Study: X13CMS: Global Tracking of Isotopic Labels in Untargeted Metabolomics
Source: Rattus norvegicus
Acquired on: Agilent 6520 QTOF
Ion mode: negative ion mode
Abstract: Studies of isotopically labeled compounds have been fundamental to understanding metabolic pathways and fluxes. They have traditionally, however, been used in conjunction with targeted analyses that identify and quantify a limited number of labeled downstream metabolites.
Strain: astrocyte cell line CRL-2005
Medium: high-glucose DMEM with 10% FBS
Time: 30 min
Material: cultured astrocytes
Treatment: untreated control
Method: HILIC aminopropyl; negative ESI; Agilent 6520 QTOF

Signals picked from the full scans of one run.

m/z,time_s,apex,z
279.056,159,3.2e3,-
288.083,159,2.9e3,-
245.033,159,2.6e3,-
274.060,160,4.0e3,-
310.171,160,2.6e3,-
166.076,160,2.5e3,-
540.298,161,7.6e3,-
225.066,161,5.6e3,-
251.099,161,3.6e3,-
459.199,161,3.4e3,-
231.080,161,2.9e3,-
681.292,161,2.7e3,1
122.974,161,2.5e3,-
301.234,162,3.5e3,-
804.563,162,2.9e3,1
465.287,163,3.3e3,1
296.086,165,3.3e3,-
127.000,165,2.4e3,-
301.101,166,4.9e3,-
171.136,166,2.4e3,-
266.148,167,8.9e3,-
277.118,167,2.7e3,-
554.338,168,8.2e3,1
356.101,168,4.1e3,-
194.937,168,3.2e3,-
253.075,168,2.6e3,-
816.563,168,2.4e3,-
267.141,169,3.8e3,-
136.989,169,3.1e3,-
289.108,170,2.7e3,-
116.960,171,3.5e3,-
181.059,171,2.4e3,-
156.002,172,7.5e3,-
818.572,172,5.9e3,1
582.359,172,4.4e3,1
313.154,172,3.3e3,-
473.217,172,8.2e3,-
695.304,172,7.5e3,1
357.149,172,3.6e3,-
580.352,172,3.2e3,-
844.589,172,2.9e3,1
152.054,172,2.5e3,-
540.268,173,4.8e3,-
134.972,175,6.1e3,-
251.106,176,2.9e3,-
192.068,176,2.5e3,-
325.072,177,3.2e3,-
211.060,178,8.8e3,-
251.109,181,3.1e3,-
174.044,181,2.7e3,-
539.248,181,2.4e3,-
275.098,182,2.6e3,-
243.024,183,3.6e3,-
473.211,183,2.4e3,-
257.063,183,2.4e3,-
263.044,184,6.9e3,-
241.084,184,3.8e3,-
243.027,184,3.1e3,-
174.042,185,2.9e3,-
276.069,186,5.4e3,-
257.067,186,2.8e3,-
288.096,188,2.9e3,-
251.127,188,2.4e3,-
311.286,188,6.7e3,-
267.071,188,2.9e3,-
287.092,191,8.1e3,-
226.081,191,2.8e3,-
290.065,193,3.5e3,-
212.065,194,2.7e3,-
273.089,195,1.0e4,-
325.083,195,2.9e3,-
257.060,196,2.5e3,-
241.089,198,3.0e3,-
221.055,198,2.5e3,-
90.012,200,1.2e4,-
311.291,200,7.3e3,-
120.030,201,5.2e3,-
202.072,201,2.7e3,-
246.078,201,2.6e3,-
138.039,202,9.4e3,-
176.983,202,5.3e3,-
156.998,202,5.2e3,-
225.074,202,3.7e3,-
267.070,202,2.7e3,-
152.060,202,6.5e3,-
239.074,202,3.5e3,-
267.075,202,2.7e3,-
275.094,202,2.6e3,-
244.984,204,5.6e3,-
154.066,205,7.9e3,-
194.058,205,4.4e3,-
113.018,206,9.2e3,-
251.043,206,4.9e3,-
305.096,206,4.3e3,-
234.083,206,2.7e3,-
233.051,207,5.3e3,-
255.087,207,4.1e3,-
265.142,208,7.5e3,-
375.128,208,4.5e3,-
225.082,209,3.9e3,-
195.083,210,1.1e4,1
258.106,210,3.4e3,-
324.085,210,2.8e3,-
308.071,211,2.8e3,-
276.067,212,7.6e3,-
283.099,212,2.6e3,-
135.064,213,1.2e4,-
145.030,214,3.4e3,-
234.081,214,3.0e3,-
256.090,214,2.5e3,-
351.102,216,3.3e3,-
260.112,216,2.8e3,-
275.099,216,2.4e3,-
309.276,217,4.3e3,-
130.992,217,2.4e3,-
297.272,218,2.4e3,-
194.988,218,9.2e3,-
157.002,218,4.0e3,-
209.067,219,1.2e4,-
225.090,219,6.4e3,-
241.098,219,2.4e3,-
233.050,220,6.0e3,-
324.084,220,2.6e3,-
202.070,221,2.8e3,-
203.050,221,2.5e3,-
497.335,222,3.3e3,-
145.034,223,2.9e3,-
288.103,224,4.5e3,-
221.062,225,2.9e3,-
283.111,227,3.0e3,-
327.229,228,4.7e3,-
247.055,229,5.0e3,-
307.260,230,4.6e3,-
176.983,230,2.9e3,-
495.329,231,3.5e3,1
380.251,232,5.5e3,-
183.073,232,4.0e3,-
157.008,232,3.9e3,-
274.061,232,2.7e3,-
365.261,233,4.4e3,-
449.339,233,4.3e3,-
329.250,233,3.0e3,-
328.230,233,2.6e3,-
406.320,233,5.8e3,-
251.094,233,5.6e3,-
295.259,233,2.6e3,-
201.033,235,7.3e3,-
509.344,235,3.0e3,-
233.044,236,6.6e3,-
433.312,237,3.3e3,-
567.528,238,5.7e3,-
281.035,238,5.3e3,-
305.244,238,4.0e3,-
367.242,238,2.7e3,-
477.337,239,3.5e3,-
232.992,239,2.8e3,-
483.357,240,4.3e3,-
221.065,240,3.0e3,-
260.114,240,2.8e3,-
304.087,240,2.8e3,-
99.006,241,4.6e3,-
163.059,244,9.4e3,-
248.989,245,3.5e3,-
227.075,245,3.1e3,-
201.041,246,5.1e3,-
303.230,247,6.5e3,-
527.327,247,4.2e3,-
254.093,248,4.5e3,-
255.028,250,2.8e3,-
325.070,252,4.7e3,-
188.938,252,3.5e3,-
100.985,253,6.0e3,-
56.996,254,5.8e3,-
431.072,256,1.0e4,1
403.300,257,3.0e3,-
107.049,258,5.7e3,-
113.051,258,4.4e3,-
122.967,258,3.9e3,-
166.957,258,2.8e3,-
305.037,259,3.0e3,-
265.045,260,8.2e3,-
305.086,260,2.7e3,-
271.228,261,3.2e3,-
270.249,262,4.8e3,-
157.004,263,4.2e3,-
242.052,263,2.5e3,-
225.093,264,8.7e3,-
135.970,264,6.2e3,-
203.049,264,3.9e3,-
417.065,264,2.6e3,-
201.046,265,5.1e3,-
163.004,265,4.4e3,-
339.203,265,4.2e3,-
145.034,265,2.4e3,-
227.073,266,2.6e3,-
884.528,267,3.3e3,-
417.061,267,2.9e3,-
499.298,267,2.5e3,-
203.000,269,8.9e3,-
280.233,270,5.1e3,-
